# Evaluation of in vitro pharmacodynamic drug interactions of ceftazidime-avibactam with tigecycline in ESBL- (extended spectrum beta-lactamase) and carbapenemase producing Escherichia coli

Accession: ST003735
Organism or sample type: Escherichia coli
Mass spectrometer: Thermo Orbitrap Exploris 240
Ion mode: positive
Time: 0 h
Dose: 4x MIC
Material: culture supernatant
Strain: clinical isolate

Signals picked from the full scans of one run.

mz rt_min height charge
110.071 10.30 8.3e5 -
331.161 10.30 8.0e5 -
568.260 10.30 7.1e5 -
269.170 10.31 1.7e6 -
516.313 10.31 1.5e6 1
245.104 10.31 1.3e6 -
356.142 10.31 7.1e5 -
403.218 10.31 6.8e5 1
489.219 10.33 1.1e6 1
502.250 10.34 2.3e6 1
246.110 10.34 1.5e6 -
515.282 10.34 1.4e6 1
70.064 10.34 1.2e6 -
591.297 10.34 1.1e6 1
343.172 10.34 6.1e5 -
120.081 10.36 2.1e6 -
578.266 10.36 1.9e6 1
267.095 10.36 1.3e6 -
755.355 10.36 1.3e6 1
148.060 10.36 6.0e5 -
460.312 10.37 6.5e6 1
118.086 10.37 5.0e6 -
536.307 10.37 9.1e5 1
167.089 10.37 7.2e5 -
604.281 10.39 9.6e5 1
233.956 10.39 7.2e5 -
237.963 10.39 5.8e5 -
420.185 10.39 5.7e5 -
256.165 10.41 1.8e6 1
475.239 10.41 1.2e6 1
112.087 10.41 5.6e5 -
276.107 10.42 3.6e6 1
318.165 10.42 8.9e5 -
361.171 10.42 5.7e5 -
323.184 10.44 1.4e6 -
227.655 10.44 1.1e6 -
409.255 10.44 5.6e5 1
244.129 10.45 3.3e6 1
586.282 10.45 2.8e6 1
191.102 10.45 1.6e6 1
428.286 10.45 9.0e5 1
258.156 10.45 8.3e5 -
517.286 10.45 8.1e5 1
173.092 10.45 7.2e5 -
168.077 10.47 3.8e6 1
290.123 10.47 8.8e5 -
411.235 10.47 6.3e5 2
608.264 10.47 5.8e5 1
372.187 10.48 1.0e6 -
485.235 10.48 5.7e5 -
460.233 10.48 5.5e5 1
430.193 10.48 5.4e5 1
231.097 10.50 3.7e6 1
229.129 10.50 1.6e6 1
467.261 10.50 1.4e6 1
244.165 10.50 6.9e5 -
120.081 10.51 1.8e6 -
227.102 10.53 2.6e6 1
311.123 10.53 2.2e6 1
293.113 10.53 2.1e6 1
230.150 10.53 8.8e5 -
221.113 10.54 5.9e6 1
90.055 10.54 3.2e6 -
147.076 10.54 2.7e6 1
203.102 10.54 1.1e6 1
520.276 10.54 7.9e5 1
581.813 10.54 7.7e5 2
230.113 10.54 7.3e5 -
346.160 10.54 6.3e5 1
414.198 10.56 7.2e5 1
556.272 10.56 7.1e5 1
166.086 10.57 5.7e6 -
72.081 10.57 3.7e6 -
511.323 10.57 5.6e5 1
458.297 10.57 5.4e5 1
186.123 10.59 3.4e6 2
562.271 10.61 8.1e5 1
359.265 10.61 6.4e5 1
849.408 10.62 5.8e5 1
120.081 10.64 1.6e6 -
345.224 10.65 1.4e6 1
322.173 10.65 5.8e5 -
106.050 10.67 2.9e6 -
288.216 10.67 7.9e5 -
612.298 10.67 6.6e5 1
86.096 10.68 5.8e6 -
120.065 10.68 3.6e6 -
322.197 10.68 6.7e5 -
72.081 10.70 3.4e6 -
289.200 10.71 4.9e6 1
323.184 10.71 1.5e6 -
237.090 10.73 2.2e6 -
203.150 10.73 2.1e6 1
70.064 10.73 1.2e6 -
272.135 10.73 9.2e5 -
362.155 10.73 8.6e5 1
575.398 10.73 7.0e5 -
72.051 10.73 5.5e5 -
166.086 10.74 5.5e6 -
176.103 10.74 4.3e6 1
189.087 10.74 1.4e6 -
159.076 10.76 3.6e6 1
288.211 10.76 2.0e6 -
376.171 10.76 7.4e5 -
290.123 10.76 6.9e5 -
310.184 10.76 5.6e5 -
290.209 10.78 1.4e6 1
72.081 10.79 3.7e6 -
150.058 10.79 3.3e6 -
274.187 10.81 4.9e6 1
603.333 10.81 3.4e6 1
260.200 10.81 1.8e6 -
372.237 10.81 8.3e5 -
467.260 10.81 7.6e5 -
428.261 10.82 1.4e6 -
389.119 10.82 7.9e5 -
86.096 10.84 6.5e6 -
72.081 10.84 3.6e6 -
84.081 10.84 6.2e5 -
130.086 10.84 6.0e5 -
330.177 10.85 1.7e6 -
744.351 10.85 6.4e5 -
403.229 10.87 8.9e5 1
359.240 10.87 7.3e5 -
457.240 10.88 3.6e6 1
346.183 10.88 1.5e6 -
343.172 10.90 2.2e6 -
148.065 10.90 1.2e6 -
148.085 10.90 7.1e5 -
228.417 10.90 6.9e5 -
290.134 10.90 6.4e5 -
267.101 10.92 5.3e6 1
414.198 10.92 8.5e5 -
556.319 10.93 1.1e6 1
153.077 10.93 1.1e6 -
297.108 10.93 1.0e6 -
85.028 10.93 1.0e6 -
345.224 10.95 6.4e6 1
218.125 10.95 3.0e6 1
288.193 10.95 1.5e6 -
149.057 10.95 1.3e6 -
290.210 10.95 9.9e5 -
260.183 10.95 6.6e5 -
148.057 10.96 2.0e6 1
131.034 10.96 1.5e6 -
288.194 10.96 1.1e6 -
149.067 10.96 5.8e5 -
261.194 10.98 2.5e6 -
476.282 10.98 1.2e6 1
295.178 10.98 8.0e5 -
277.154 10.98 7.4e5 -
451.266 10.98 5.5e5 -
243.170 10.99 5.8e6 1
86.096 10.99 5.5e6 -
129.102 10.99 2.0e6 -
84.079 10.99 1.8e6 -
84.081 10.99 1.4e6 -
244.129 10.99 1.1e6 -
65.050 10.99 8.1e5 -
84.080 10.99 7.5e5 -
70.065 11.01 4.4e6 -
519.386 11.01 1.4e6 -
299.100 11.01 1.1e6 -
282.178 11.01 1.0e6 -
361.701 11.01 9.7e5 2
456.208 11.01 9.0e5 -
502.297 11.01 9.0e5 1
416.177 11.02 8.7e5 -
515.270 11.02 5.4e5 -
166.086 11.04 5.9e6 -
177.087 11.04 2.4e6 -
246.181 11.04 8.0e5 -
488.307 11.06 1.7e6 1
74.060 11.06 1.4e6 -
514.298 11.06 9.7e5 1
748.372 11.06 6.8e5 1
440.739 11.06 5.8e5 -
345.249 11.07 6.5e6 1
528.313 11.07 5.2e6 1
409.244 11.07 5.1e6 1
499.298 11.07 4.0e6 1
343.234 11.07 2.0e6 1
260.160 11.07 1.6e6 1
415.193 11.07 1.6e6 1
442.229 11.07 7.1e5 -
201.087 11.07 6.4e5 -
104.070 11.09 3.0e6 -
362.155 11.09 1.2e6 1
737.356 11.09 1.0e6 1
612.345 11.09 9.2e5 1
203.139 11.09 8.1e5 -
584.266 11.09 6.8e5 1
331.234 11.10 3.7e6 1
302.171 11.10 3.3e6 1
458.297 11.10 2.2e6 1
343.161 11.10 1.6e6 -
610.282 11.10 1.3e6 1
440.237 11.10 9.4e5 -
388.171 11.10 9.0e5 1
485.307 11.10 8.5e5 1
